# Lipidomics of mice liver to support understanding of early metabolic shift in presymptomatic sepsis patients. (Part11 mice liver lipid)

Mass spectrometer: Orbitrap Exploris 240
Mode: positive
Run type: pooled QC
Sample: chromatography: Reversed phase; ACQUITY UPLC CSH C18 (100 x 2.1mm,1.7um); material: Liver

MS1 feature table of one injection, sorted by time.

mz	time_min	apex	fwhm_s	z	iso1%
285.010	14.30	9.3e5	3	-	-
1285.275	14.30	6.2e5	5	-	-
716.640	14.30	5.2e5	3	-	-
1232.378	14.30	4.8e5	3	1	72
624.236	14.30	4.8e5	9	-	-
625.237	14.30	4.1e5	7	-	-
1253.330	14.30	4.0e5	6	-	-
278.843	14.30	3.5e5	3	-	-
950.801	14.30	2.9e5	9	-	-
1115.516	14.31	2.2e6	3	1	80
1115.483	14.31	2.0e6	3	-	-
666.603	14.31	1.7e6	4	1	34
671.559	14.31	1.4e6	4	1	57
299.062	14.31	1.3e6	4	1	23
1155.382	14.31	1.2e6	4	-	-
1099.325	14.31	8.8e5	6	1	107
278.593	14.31	4.7e5	3	-	-
279.093	14.31	3.9e5	3	-	-
258.098	14.31	3.6e5	6	-	-
705.501	14.31	3.3e5	5	-	-
1187.358	14.32	2.4e6	3	-	-
772.623	14.32	2.2e6	4	1	52
765.522	14.32	1.9e6	3	1	39
1186.358	14.32	1.9e6	3	-	-
727.566	14.32	1.3e6	3	1	55
749.548	14.33	3.9e6	3	1	64
800.655	14.33	1.2e6	4	1	61
1011.324	14.33	1.2e6	3	1	89
1010.323	14.33	1.1e6	3	-	-
786.639	14.33	1.0e6	4	1	62
1160.285	14.33	6.5e5	9	-	-
1280.305	14.34	1.6e6	3	1	121
1144.272	14.34	1.1e6	9	-	-
1356.252	14.34	6.4e5	9	-	-
1339.380	14.34	4.9e5	3	-	-
1336.384	14.34	4.3e5	3	1	109
1190.263	14.34	2.9e5	5	-	-
686.585	14.36	4.0e6	5	1	51
707.703	14.36	2.7e6	3	1	48
1318.231	14.36	1.9e6	3	1	101
